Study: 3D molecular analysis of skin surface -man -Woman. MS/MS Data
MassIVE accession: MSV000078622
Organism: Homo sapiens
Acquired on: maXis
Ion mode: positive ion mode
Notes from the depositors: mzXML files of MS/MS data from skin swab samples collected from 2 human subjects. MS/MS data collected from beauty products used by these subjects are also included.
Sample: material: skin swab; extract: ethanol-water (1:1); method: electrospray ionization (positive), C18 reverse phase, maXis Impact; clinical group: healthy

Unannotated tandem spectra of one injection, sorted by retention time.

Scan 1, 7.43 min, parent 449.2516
369.2959 100
449.2554 27
370.3013 21
409.2021 7
139.0726 6
371.2999 5
351.3165 5
158.9631 5
447.3206 5
259.1986 5

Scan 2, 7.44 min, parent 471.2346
471.2350 100
327.1085 5
404.2576 5
209.1981 5
445.5395 4
404.7539 4
203.1748 4
451.3307 4
275.0229 4
359.8632 4

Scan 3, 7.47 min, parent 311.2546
125.1080 100
249.2541 94
253.2165 90
259.2475 79
121.1021 77
147.0885 77
309.1266 77
96.1273 75
107.0856 75
157.1046 69

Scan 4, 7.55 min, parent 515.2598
435.4704 100
482.4250 55
482.9381 37
286.3500 33
513.4336 30
417.3770 28
142.9707 27
512.4499 27
483.3909 26
261.2029 24

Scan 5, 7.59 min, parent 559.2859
559.2871 100
479.3839 13
497.3437 6
391.2806 5
411.3024 5
239.0854 5
353.2628 5
557.3152 4
165.0863 4
480.2487 4

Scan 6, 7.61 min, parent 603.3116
603.3116 100
313.1818 17
142.9360 13
314.1821 10
297.2388 9
523.4100 9
229.1048 7
289.1584 7
205.7859 7
327.1833 7

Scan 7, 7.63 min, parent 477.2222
477.2234 100
283.1651 10
186.2003 6
475.2973 6
343.7210 6
423.8203 6
279.0638 6
389.1685 5
362.1538 5
458.2777 5

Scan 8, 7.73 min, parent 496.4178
479.3951 100
283.1752 41
480.3948 34
496.4239 32
285.2729 27
329.3022 22
226.9585 15
481.3974 14
133.0866 12
313.2700 12

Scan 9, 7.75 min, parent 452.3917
435.3663 100
239.1483 31
436.3668 22
383.8644 16
240.2338 14
230.7746 13
247.1281 13
315.0829 13
450.3549 13
432.3424 12

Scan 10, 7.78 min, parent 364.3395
347.3102 100
285.2815 91
151.0937 69
324.3886 59
226.9536 57
158.9714 56
325.2124 51
89.9423 43
151.0245 41
309.1571 41

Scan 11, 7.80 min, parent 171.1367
171.1388 100
101.0615 29
112.5814 26
127.1126 23

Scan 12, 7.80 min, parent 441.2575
441.2598 100
439.3128 23
384.2107 15
399.1821 15
423.3311 14
439.2804 13
109.1050 12
235.8573 12
423.3624 11
262.2229 11

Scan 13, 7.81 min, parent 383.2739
383.2776 100
230.1366 14
243.2691 14
235.1700 12
357.2623 12
117.9661 11
381.2475 10
182.1061 10
271.3120 9
328.2467 9

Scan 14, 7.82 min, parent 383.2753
383.2746 100
381.2550 18
178.8894 15
245.1510 14
238.1709 12
197.1952 12
229.2077 11
220.0885 11
381.4109 11
205.1957 10

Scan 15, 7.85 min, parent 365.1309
365.1358 100
148.0698 13
151.1494 10
361.0835 8
245.8808 7
243.1016 7
252.8803 7
199.0750 6
281.0997 5
342.1186 5

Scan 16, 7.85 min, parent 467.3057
467.3072 100
217.9558 77
329.1742 44
420.2681 37
465.3231 37
154.1199 36
226.9532 35
253.0576 34
433.3354 34
453.3351 34

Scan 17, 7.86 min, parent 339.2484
339.2488 100
337.1044 30
293.1015 8
337.1518 6
166.0032 6
283.2794 6
291.7740 6
310.1799 6
139.0187 6
261.0799 6

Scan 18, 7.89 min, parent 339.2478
339.2509 100
337.0998 75
129.0540 14
149.1298 14
322.0122 12
173.1798 12
301.2014 12
332.3517 11
337.2682 10
258.0780 10

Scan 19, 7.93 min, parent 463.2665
383.3096 100
384.3060 48
303.2252 15
300.2243 15
285.1813 14
463.2628 14
461.3673 13
119.0796 13
347.0906 12
420.3075 12

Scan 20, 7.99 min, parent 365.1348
365.1355 100
105.1113 7
361.2392 7
263.2655 6
335.1892 6
128.0638 6
341.8762 5
363.2280 5
173.1411 5
229.1990 5

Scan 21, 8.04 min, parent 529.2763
529.2768 100
449.3787 25
144.0766 14
220.0647 13
254.1478 13
96.8935 13
461.4798 11
432.2337 11
527.3275 11
239.1454 10

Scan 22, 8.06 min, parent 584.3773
584.3784 100
582.4064 26
581.9036 22
582.6776 11
518.3383 11
519.8354 11
540.3478 10
548.3320 10
333.3037 9
349.1899 9

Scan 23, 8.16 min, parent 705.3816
705.3808 100
585.4303 15
586.4393 9
703.4124 9
243.1241 7
513.5150 7
116.1036 7
239.0909 6
142.9392 6
610.9305 6

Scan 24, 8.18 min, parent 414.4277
414.4291 100
396.4167 22
397.4276 11
412.3899 9
297.2807 9
171.1094 9
402.1554 8
253.9547 8
283.8329 8
361.4243 8

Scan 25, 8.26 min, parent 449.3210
449.3239 100
115.0573 22
287.3578 19
365.4348 19
447.2971 18
173.9406 16
313.0261 16
381.2909 16
447.3856 15
341.3018 14

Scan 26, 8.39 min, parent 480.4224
463.3972 100
464.4003 91
239.1476 38
133.0871 21
465.3831 17
344.3086 14
439.2927 14
439.3678 14
271.2103 13
315.3719 13

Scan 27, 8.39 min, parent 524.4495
507.4281 100
521.3411 62
313.3120 53
131.0949 52
508.4174 47
222.0829 40
306.8936 37
391.1666 37
290.1546 36
283.1622 35

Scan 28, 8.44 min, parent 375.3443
151.0969 100
375.3455 39
313.3086 29
160.9774 28
133.1002 22
133.0805 22
341.3058 20
152.1008 19
135.0974 18
111.1186 18

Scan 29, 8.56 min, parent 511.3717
511.3745 100
307.1908 11
509.3749 9
363.2086 6
453.8077 6
233.1206 5
509.3178 5
397.2093 5
462.2974 5
474.8129 5

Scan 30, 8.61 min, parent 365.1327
365.1355 100
356.2780 7
337.6790 6
292.7581 6
158.9622 6
100.9497 6
350.3095 6
226.1567 6
259.8855 6
308.3080 6
